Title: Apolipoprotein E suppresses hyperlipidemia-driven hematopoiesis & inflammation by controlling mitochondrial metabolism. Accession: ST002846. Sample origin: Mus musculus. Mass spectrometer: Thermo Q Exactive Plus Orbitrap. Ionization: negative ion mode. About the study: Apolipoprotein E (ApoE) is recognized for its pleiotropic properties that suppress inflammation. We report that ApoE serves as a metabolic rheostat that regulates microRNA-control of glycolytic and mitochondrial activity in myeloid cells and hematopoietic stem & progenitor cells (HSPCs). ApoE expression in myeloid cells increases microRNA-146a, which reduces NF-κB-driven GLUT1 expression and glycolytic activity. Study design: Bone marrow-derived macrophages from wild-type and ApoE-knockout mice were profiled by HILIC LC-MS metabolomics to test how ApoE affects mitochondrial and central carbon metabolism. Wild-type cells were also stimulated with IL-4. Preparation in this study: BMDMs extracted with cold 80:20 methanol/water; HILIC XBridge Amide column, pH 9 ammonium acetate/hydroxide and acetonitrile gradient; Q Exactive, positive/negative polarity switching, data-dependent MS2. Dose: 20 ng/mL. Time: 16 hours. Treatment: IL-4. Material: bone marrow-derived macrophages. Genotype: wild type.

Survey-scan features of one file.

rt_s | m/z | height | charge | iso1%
5 | 124.984 | 5.7e4 | - | -
7 | 86.000 | 9.1e5 | - | -
7 | 243.900 | 3.0e5 | - | -
7 | 161.914 | 2.6e5 | - | -
7 | 245.895 | 1.2e5 | - | -
7 | 313.931 | 7.1e4 | - | -
7 | 216.881 | 6.5e4 | - | -
9 | 132.900 | 7.7e5 | - | -
9 | 304.027 | 3.5e5 | - | -
9 | 235.954 | 3.5e5 | - | -
9 | 66.010 | 1.9e5 | - | -
9 | 138.890 | 1.3e5 | - | -
9 | 268.050 | 1.3e5 | - | -
9 | 134.889 | 1.2e5 | - | -
9 | 119.031 | 9.0e4 | - | -
9 | 156.945 | 7.3e4 | - | -
9 | 62.039 | 5.7e4 | - | -
11 | 306.024 | 1.3e5 | - | -
11 | 143.036 | 6.8e4 | - | -
19 | 119.017 | 8.0e5 | - | -
19 | 119.976 | 9.7e4 | - | -
19 | 170.834 | 6.8e4 | - | -
21 | 119.947 | 4.2e5 | - | -
23 | 119.040 | 9.0e4 | - | -
28 | 158.939 | 1.2e6 | - | -
28 | 160.912 | 9.4e4 | - | -
28 | 143.036 | 7.3e4 | - | -
28 | 125.900 | 6.3e4 | - | -
30 | 128.036 | 1.2e6 | - | -
33 | 88.041 | 1.4e6 | - | -
37 | 159.939 | 1.4e5 | - | -
49 | 128.036 | 1.1e6 | - | -
49 | 278.001 | 8.3e4 | - | -
52 | 119.032 | 7.8e4 | - | -
55 | 128.036 | 1.2e6 | - | -
57 | 119.017 | 7.5e5 | - | -
57 | 73.030 | 5.0e5 | - | -
59 | 125.900 | 6.3e4 | - | -
64 | 61.020 | 5.8e4 | - | -
66 | 116.973 | 1.1e6 | 1 | 2
66 | 119.947 | 4.0e5 | - | -
66 | 141.012 | 1.1e5 | - | -
69 | 128.036 | 1.3e6 | - | -
71 | 119.017 | 7.9e5 | - | -
81 | 119.031 | 9.3e4 | - | -
81 | 119.170 | 7.1e4 | - | -
83 | 130.957 | 5.0e5 | - | -
83 | 143.036 | 8.5e4 | - | -
83 | 140.842 | 8.4e4 | - | -
83 | 125.900 | 8.2e4 | - | -
83 | 118.899 | 6.1e4 | - | -
87 | 124.999 | 5.9e4 | - | -
88 | 141.012 | 1.2e5 | - | -
90 | 125.900 | 9.1e4 | - | -
92 | 69.010 | 9.7e5 | - | -
92 | 102.020 | 1.2e5 | - | -
99 | 126.905 | 3.0e5 | - | -
99 | 143.037 | 5.8e4 | - | -
102 | 119.032 | 8.0e4 | - | -
104 | 132.955 | 1.9e5 | - | -
104 | 143.036 | 6.0e4 | - | -
106 | 73.030 | 5.1e5 | - | -
116 | 125.900 | 1.1e5 | - | -
118 | 156.984 | 7.2e4 | - | -
120 | 119.017 | 8.6e5 | - | -
120 | 135.971 | 4.7e5 | - | -
121 | 116.973 | 8.7e5 | - | -
121 | 130.957 | 5.2e5 | - | -
123 | 91.030 | 4.4e5 | - | -
123 | 143.036 | 9.1e4 | - | -
123 | 130.041 | 6.7e4 | - | -
126 | 141.023 | 1.1e5 | - | -
126 | 119.039 | 8.7e4 | - | -
126 | 278.011 | 6.1e4 | - | -
130 | 112.986 | 1.8e5 | - | -
130 | 281.002 | 1.2e5 | - | -
132 | 277.007 | 1.1e6 | - | -
132 | 243.046 | 1.0e5 | - | -
135 | 241.031 | 1.2e6 | - | -
135 | 279.005 | 7.1e5 | - | -
135 | 243.028 | 4.1e5 | - | -
135 | 302.056 | 1.9e5 | - | -
135 | 319.008 | 1.5e5 | - | -
135 | 327.068 | 8.0e4 | - | -
135 | 354.985 | 6.2e4 | - | -
135 | 321.006 | 6.1e4 | - | -
137 | 215.015 | 7.2e5 | - | -
137 | 190.971 | 2.8e5 | - | -
137 | 217.012 | 2.4e5 | - | -
137 | 192.968 | 2.1e5 | - | -
137 | 141.013 | 1.0e5 | - | -
139 | 116.973 | 8.3e5 | - | -
139 | 127.001 | 1.0e5 | - | -
140 | 254.968 | 8.8e4 | - | -
140 | 277.096 | 8.0e4 | - | -
140 | 156.984 | 7.2e4 | - | -
142 | 217.003 | 1.0e6 | 1 | 6
142 | 134.895 | 7.0e5 | - | -
142 | 141.011 | 1.3e5 | - | -
142 | 271.041 | 1.1e5 | - | -
142 | 125.900 | 9.7e4 | - | -
142 | 283.029 | 8.8e4 | 1 | 21
144 | 208.935 | 1.0e6 | - | -
144 | 173.004 | 8.7e5 | 1 | 3
144 | 210.932 | 4.0e5 | - | -
144 | 83.025 | 3.8e5 | - | -
144 | 154.037 | 1.5e5 | - | -
144 | 141.023 | 1.2e5 | - | -
144 | 141.192 | 9.5e4 | - | -
144 | 273.057 | 8.3e4 | - | -
144 | 398.105 | 7.8e4 | - | -
144 | 235.974 | 6.5e4 | - | -
145 | 119.017 | 8.7e5 | - | -
145 | 180.042 | 6.6e4 | - | -
145 | 259.041 | 5.9e4 | - | -
147 | 114.936 | 7.8e4 | - | -
149 | 123.902 | 2.9e5 | - | -
151 | 236.953 | 3.9e5 | - | -
152 | 286.912 | 2.1e5 | - | -
152 | 252.979 | 1.5e5 | - | -
154 | 237.953 | 6.7e4 | - | -
156 | 134.895 | 7.4e5 | - | -
159 | 250.982 | 3.7e5 | - | -
159 | 575.926 | 2.3e5 | - | -
159 | 209.934 | 1.2e5 | - | -
159 | 288.909 | 8.8e4 | - | -
159 | 125.901 | 8.5e4 | - | -
159 | 498.969 | 5.9e4 | - | -
161 | 398.938 | 8.3e5 | - | -
161 | 525.942 | 3.7e5 | - | -
161 | 448.934 | 2.7e5 | - | -
161 | 196.995 | 8.7e4 | - | -
161 | 460.934 | 6.3e4 | - | -
163 | 130.957 | 4.7e5 | - | -
163 | 348.941 | 2.5e5 | - | -
163 | 359.996 | 8.8e4 | - | -
163 | 539.957 | 8.8e4 | - | -
163 | 712.953 | 6.8e4 | - | -
164 | 298.943 | 6.7e5 | - | -
164 | 507.053 | 2.5e5 | 1 | 23
166 | 194.906 | 3.8e5 | - | -
166 | 612.958 | 3.8e5 | 1 | 15
166 | 284.114 | 1.9e5 | - | -
166 | 238.994 | 1.7e5 | - | -
166 | 248.947 | 1.1e5 | - | -
166 | 119.031 | 9.5e4 | - | -
166 | 119.032 | 7.4e4 | - | -
166 | 284.053 | 7.3e4 | - | -
166 | 156.985 | 7.0e4 | - | -
166 | 298.094 | 5.9e4 | - | -
168 | 128.036 | 1.4e6 | - | -
168 | 259.036 | 8.4e5 | 1 | 14
168 | 314.125 | 5.0e5 | 1 | 14
168 | 465.305 | 4.3e5 | 1 | 34
168 | 317.140 | 3.5e5 | 1 | 16
168 | 117.929 | 3.2e5 | - | -
168 | 489.278 | 2.2e5 | 1 | 35
168 | 468.971 | 2.0e5 | - | -
168 | 462.964 | 1.9e5 | - | -
168 | 239.067 | 1.7e5 | - | -
168 | 114.934 | 1.3e5 | - | -
168 | 121.039 | 1.1e5 | - | -
168 | 140.842 | 8.5e4 | - | -
168 | 244.908 | 7.6e4 | - | -
168 | 654.113 | 7.4e4 | - | -
168 | 246.906 | 7.1e4 | - | -
168 | 105.961 | 6.9e4 | - | -
168 | 312.111 | 6.3e4 | - | -
168 | 349.243 | 6.3e4 | - | -
168 | 160.935 | 6.2e4 | - | -
168 | 118.927 | 6.0e4 | - | -
169 | 100.946 | 1.2e6 | - | -
169 | 473.283 | 1.2e6 | 1 | 30
169 | 226.995 | 1.0e6 | 1 | 8
169 | 307.195 | 6.5e5 | 1 | 13
169 | 321.211 | 3.7e5 | - | -
169 | 362.971 | 3.6e5 | - | -
169 | 149.010 | 3.2e5 | - | -
169 | 421.227 | 3.2e5 | 1 | 27
169 | 637.310 | 2.0e5 | 1 | 40
169 | 365.201 | 1.4e5 | - | -
169 | 335.227 | 1.2e5 | - | -
169 | 141.013 | 1.2e5 | - | -
169 | 485.222 | 8.1e4 | - | -
169 | 365.238 | 7.3e4 | - | -
171 | 337.206 | 7.8e5 | 1 | 16
171 | 279.164 | 7.2e5 | 1 | 12
171 | 91.022 | 3.8e5 | - | -
171 | 270.135 | 3.5e5 | 1 | 15
171 | 318.981 | 1.8e5 | - | -
171 | 395.248 | 1.5e5 | - | -
171 | 148.953 | 1.4e5 | - | -
171 | 227.059 | 9.4e4 | - | -
171 | 105.989 | 8.5e4 | - | -
171 | 221.067 | 6.3e4 | - | -
171 | 377.238 | 5.8e4 | - | -
171 | 143.037 | 5.8e4 | - | -
173 | 312.973 | 1.1e6 | 1 | 6
173 | 268.983 | 7.1e5 | - | -
173 | 166.041 | 7.0e5 | - | -
